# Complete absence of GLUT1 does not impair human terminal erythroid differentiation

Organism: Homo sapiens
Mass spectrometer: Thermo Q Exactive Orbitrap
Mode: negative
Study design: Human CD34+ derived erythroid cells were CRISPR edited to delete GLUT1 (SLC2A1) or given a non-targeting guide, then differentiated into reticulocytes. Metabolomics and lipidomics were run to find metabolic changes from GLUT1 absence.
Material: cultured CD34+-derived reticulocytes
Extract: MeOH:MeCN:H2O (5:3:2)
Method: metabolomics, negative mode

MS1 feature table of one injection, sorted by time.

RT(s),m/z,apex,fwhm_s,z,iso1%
33,281.448,1.7e4,2,-,-
33,440.022,1.2e4,1,-,-
33,417.010,1.1e4,2,-,-
33,415.035,1.1e4,2,-,-
33,442.894,1.0e4,2,-,-
33,338.005,8.4e3,3,-,-
34,271.057,6.6e4,5,-,-
34,71.012,4.6e4,1,-,-
34,436.967,3.9e4,2,-,-
34,318.094,3.7e4,4,-,-
34,247.057,3.2e4,4,-,-
34,447.032,3.1e4,2,-,-
34,210.028,3.0e4,4,-,-
34,450.118,2.7e4,2,-,-
34,354.984,2.5e4,3,-,-
34,290.036,2.4e4,2,-,-
34,268.974,2.4e4,2,-,-
34,178.904,2.4e4,3,-,-
34,378.981,2.2e4,3,-,-
34,428.026,2.0e4,4,-,-
34,284.969,2.0e4,3,-,-
34,519.052,1.9e4,3,-,-
34,178.858,1.4e4,2,-,-
34,421.075,1.1e4,2,-,-
34,78.917,1.1e4,4,-,-
34,228.051,7.4e3,3,-,-
34,429.020,3.9e4,3,-,-
34,603.965,3.8e4,2,-,-
34,234.061,2.9e4,2,-,-
34,431.036,2.3e4,2,-,-
34,840.044,2.1e4,3,-,-
34,243.062,1.7e4,4,-,-
34,205.035,1.7e4,2,-,-
34,79.956,1.6e4,3,-,-
34,236.023,1.6e4,4,-,-
34,588.074,1.6e4,3,-,-
34,364.082,1.4e4,4,-,-
34,254.991,1.3e4,2,-,-
34,701.941,1.2e4,2,-,-
34,80.964,1.1e4,2,-,-
35,425.081,3.7e4,2,-,-
35,585.076,3.5e4,2,-,-
35,364.944,3.3e4,2,-,-
35,103.039,2.6e4,2,-,-
35,408.108,2.5e4,5,-,-
35,138.979,2.2e4,1,-,-
35,523.998,2.2e4,1,-,-
35,72.991,2.2e4,2,-,-
35,276.020,1.9e4,5,-,-
35,659.884,1.8e4,1,-,-
35,224.866,1.5e4,2,-,-
35,723.913,1.2e4,1,-,-
35,523.076,6.9e4,2,1,15
35,196.950,6.3e4,2,-,-
35,189.051,5.8e4,2,-,-
35,244.022,5.1e4,2,-,-
35,178.939,3.7e4,2,-,-
35,303.094,3.6e4,2,-,-
35,454.976,3.5e4,2,-,-
35,343.091,3.2e4,2,-,-
35,333.059,3.0e4,2,-,-
35,274.104,2.5e4,2,-,-
35,260.089,2.2e4,2,-,-
35,230.963,2.2e4,4,-,-
35,276.083,2.1e4,2,-,-
35,201.016,1.8e4,1,-,-
35,177.859,1.8e4,2,-,-
35,134.033,1.8e4,2,-,-
35,348.843,1.8e4,1,-,-
35,180.900,1.2e4,2,-,-
35,300.049,5.8e4,2,-,-
35,67.017,3.2e4,2,-,-
35,230.006,2.8e4,2,-,-
35,388.065,2.3e4,2,-,-
35,178.883,2.1e4,2,-,-
35,180.858,1.7e4,2,-,-
36,140.974,5.6e4,1,-,-
36,176.055,5.6e4,2,-,-
36,87.971,5.2e4,1,-,-
36,70.944,5.1e4,2,-,-
36,304.061,4.4e4,3,-,-
36,251.989,4.4e4,1,-,-
36,80.962,4.3e4,2,-,-
36,89.968,3.8e4,1,-,-
36,165.836,5.4e4,1,-,-
36,114.018,5.1e4,2,-,-
36,163.060,3.5e4,3,-,-
36,287.052,7.2e4,2,-,-
36,200.055,6.1e4,3,-,-
36,448.004,5.3e4,2,-,-
36,232.082,5.2e4,1,-,-
36,99.924,4.9e4,2,-,-
36,719.149,4.6e4,2,-,-
36,250.860,6.8e4,2,-,-
36,347.039,6.1e4,2,-,-
36,272.089,4.8e4,3,-,-
37,258.892,6.1e4,2,-,-
37,133.979,5.1e4,2,-,-
37,75.007,4.6e4,4,-,-
37,83.012,7.3e4,2,-,-
